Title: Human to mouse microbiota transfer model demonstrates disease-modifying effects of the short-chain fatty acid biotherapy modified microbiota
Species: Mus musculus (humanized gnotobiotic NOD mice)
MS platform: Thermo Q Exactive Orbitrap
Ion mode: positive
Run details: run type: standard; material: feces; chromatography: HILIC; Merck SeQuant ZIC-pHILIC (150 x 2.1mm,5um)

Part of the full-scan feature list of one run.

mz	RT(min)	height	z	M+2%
153.0043	7.17	3.8e5	-	-
380.8758	7.17	2.5e5	-	-
548.8660	7.17	1.8e5	-	-
308.8866	7.17	1.6e5	-	-
452.3560	7.17	1.6e5	-	-
319.8958	7.19	2.4e5	-	-
160.0970	7.19	2.2e5	-	-
168.1021	7.19	2.1e5	-	-
128.0708	7.20	3.0e5	-	-
222.1494	7.20	2.8e5	-	-
375.2399	7.20	2.3e5	-	-
256.1657	7.20	1.9e5	-	-
395.2163	7.20	1.9e5	-	-
213.1783	7.20	1.7e5	-	-
146.1653	7.20	1.6e5	-	-
88.0758	7.22	3.0e5	-	-
600.4059	7.24	3.2e5	-	-
178.1344	7.24	2.8e5	-	-
145.9859	7.25	2.4e5	-	-
204.1235	7.25	2.3e5	-	-
225.1966	7.25	2.2e5	-	-
222.1127	7.28	3.3e5	-	-
89.0710	7.28	2.7e5	-	-
405.1996	7.30	3.2e5	-	-
278.2121	7.30	2.5e5	-	-
149.1180	7.30	1.6e5	-	-
188.0543	7.32	2.9e5	-	-
90.0914	7.32	2.2e5	-	-
227.1878	7.33	2.8e5	-	-
108.0428	7.33	2.6e5	-	-
148.0973	7.35	3.7e5	-	-
110.0350	7.35	3.3e5	-	-
392.2406	7.35	3.2e5	-	-
221.0166	7.36	3.4e5	-	-
121.0509	7.36	3.3e5	-	-
251.0269	7.36	2.5e5	-	-
161.0966	7.38	2.9e5	-	-
103.9557	7.38	2.9e5	-	-
128.9489	7.38	2.5e5	-	-
121.0651	7.38	2.5e5	-	-
235.1178	7.38	2.0e5	-	-
240.1429	7.39	2.5e5	-	-
130.0867	7.39	2.5e5	-	-
92.0426	7.39	1.6e5	-	-
234.1344	7.41	2.6e5	-	-
316.9987	7.43	4.0e5	-	-
313.1761	7.43	2.2e5	-	-
160.0762	7.43	2.2e5	-	-
158.0816	7.43	2.1e5	-	-
225.1966	7.43	1.6e5	-	-
422.9641	7.44	2.1e5	-	-
145.9859	7.44	1.4e5	-	-
343.3070	7.47	2.5e5	-	-
348.2574	7.47	1.4e5	-	-
107.9670	7.47	1.3e5	-	-
340.1916	7.49	2.1e5	-	-
261.1214	7.49	1.8e5	-	-
372.2499	7.49	1.7e5	-	-
472.3770	7.49	1.5e5	-	-
149.1177	7.51	1.4e5	-	-
170.0817	7.51	1.3e5	-	-
193.1342	7.51	1.3e5	-	-
262.1441	7.52	1.5e5	-	-
277.7314	7.52	1.3e5	-	-
239.1498	7.52	1.2e5	-	-
210.1496	7.52	1.2e5	-	-
348.7740	7.54	1.7e5	-	-
373.2582	7.54	1.3e5	-	-
142.1229	7.55	1.4e5	-	-
99.0554	7.55	9.0e4	-	-
184.0979	7.57	7.7e4	-	-
216.1600	7.59	1.0e5	-	-
632.8484	7.60	1.5e5	-	-
158.1181	7.60	1.2e5	-	-
228.2326	7.60	8.7e4	-	-
188.0329	7.60	7.4e4	-	-
137.0821	7.62	2.9e5	-	-
156.0770	7.62	2.6e5	-	-
117.0660	7.62	2.4e5	-	-
165.0782	7.62	2.2e5	-	-
114.0664	7.62	1.8e5	-	-
125.0713	7.62	1.8e5	-	-
132.9650	7.62	1.3e5	-	-
137.0712	7.62	1.3e5	-	-
115.0868	7.62	1.3e5	-	-
197.1288	7.62	1.1e5	-	-
125.1076	7.62	8.0e4	-	-
204.1236	7.62	7.7e4	-	-
226.1806	7.63	1.0e5	-	-
440.8303	7.63	7.9e4	-	-
143.0705	7.65	1.1e5	-	-
184.9207	7.68	2.2e5	-	-
126.0553	7.68	1.8e5	-	-
253.9239	7.68	1.5e5	-	-
340.0426	7.68	9.6e4	-	-
170.0383	7.70	1.5e5	-	-
233.9153	7.70	1.4e5	-	-
182.1543	7.70	8.2e4	-	-
366.2388	7.70	7.6e4	-	-
340.2263	7.71	2.6e5	-	-
192.0052	7.71	1.2e5	-	-
229.1551	7.73	1.0e5	-	-
199.1698	7.75	1.1e5	-	-
147.9597	7.75	8.5e4	-	-
226.9369	7.75	7.9e4	-	-
171.0201	7.76	2.8e5	-	-
446.8471	7.76	1.3e5	-	-
292.8768	7.76	1.1e5	-	-
226.9050	7.76	1.0e5	-	-
234.1856	7.78	1.8e5	-	-
170.1405	7.78	7.5e4	-	-
100.1121	7.79	2.4e5	-	-
173.0172	7.79	1.1e5	-	-
169.9982	7.79	1.0e5	-	-
353.2073	7.79	1.0e5	-	-
144.1022	7.79	8.2e4	-	-
156.0635	7.81	2.9e5	-	-
352.8763	7.81	8.6e4	-	-
454.8483	7.83	9.4e4	-	-
244.1910	7.83	9.0e4	-	-
498.3420	7.83	8.5e4	-	-
292.9091	7.83	8.1e4	-	-
486.8666	7.84	1.3e5	-	-
402.0151	7.84	9.3e4	-	-
182.0679	7.86	3.1e5	-	-
106.0864	7.86	3.0e5	-	-
160.0973	7.86	2.3e5	-	-
124.0395	7.87	2.8e5	-	-
380.9011	7.87	2.7e5	-	-
548.8664	7.87	1.7e5	-	-
163.1332	7.87	1.2e5	-	-
334.8672	7.87	1.0e5	-	-
546.7958	7.87	7.6e4	-	-
340.2044	7.89	1.2e5	-	-
227.1994	7.91	1.1e5	-	-
610.8665	7.91	1.1e5	-	-
169.0863	7.91	9.7e4	-	-
224.1013	7.91	9.1e4	-	-
299.7131	7.91	7.8e4	-	-
480.8546	7.91	7.4e4	-	-
268.1912	7.91	7.4e4	-	-
122.0716	7.92	3.8e5	-	-
114.0664	7.92	3.6e5	-	-
209.1027	7.92	3.3e5	-	-
125.0712	7.92	3.3e5	-	-
145.0974	7.92	3.3e5	-	-
113.0712	7.92	3.3e5	-	-
149.0461	7.92	3.3e5	-	-
127.0868	7.92	3.2e5	-	-
130.9668	7.92	3.1e5	-	-
168.1135	7.92	3.0e5	-	-
165.0778	7.92	3.0e5	-	-
115.0868	7.92	2.9e5	-	-
111.0555	7.92	2.8e5	-	-
195.0884	7.92	2.7e5	-	-
129.0661	7.92	2.5e5	-	-
212.1122	7.92	2.5e5	-	-
702.4973	7.92	2.3e5	-	-
143.0819	7.92	2.1e5	-	-
172.0973	7.92	2.0e5	-	-
156.1135	7.92	2.0e5	-	-
453.2782	7.92	1.9e5	-	-
166.0578	7.92	1.7e5	-	-
204.1240	7.92	1.6e5	-	-
226.1294	7.92	1.6e5	-	-
85.0640	7.92	1.6e5	-	-
157.0976	7.92	1.5e5	-	-
198.1240	7.92	1.5e5	-	-
227.1395	7.92	1.4e5	-	-
232.1189	7.92	1.4e5	-	-
231.1345	7.92	1.3e5	-	-
173.0811	7.92	1.3e5	-	-
118.0653	7.92	1.3e5	-	-
202.1082	7.92	1.3e5	-	-
212.0788	7.92	1.3e5	-	-
203.1070	7.92	1.2e5	-	-
188.0924	7.92	1.2e5	-	-
230.1027	7.92	1.1e5	-	-
370.2338	7.92	1.0e5	-	-
203.9563	7.92	1.0e5	-	-
225.1336	7.92	1.0e5	-	-
616.4276	7.92	9.7e4	-	-
332.1870	7.92	9.6e4	-	-
179.1295	7.92	9.5e4	-	-
253.1800	7.92	9.4e4	-	-
245.1502	7.92	9.2e4	-	-
230.1753	7.92	9.1e4	-	-
312.1301	7.92	8.5e4	-	-
304.2488	7.92	8.5e4	-	-
216.1239	7.92	8.4e4	-	-
340.0964	7.92	8.3e4	-	-
212.1649	7.92	7.8e4	-	-
195.1145	7.92	7.8e4	-	-
115.1231	7.92	7.7e4	-	-
371.2649	7.92	7.5e4	-	-
340.3157	7.94	1.3e5	-	-
344.2281	7.94	8.2e4	-	-
182.1543	7.96	8.6e4	-	-
424.8652	7.97	9.4e4	-	-
198.1494	7.97	9.3e4	-	-
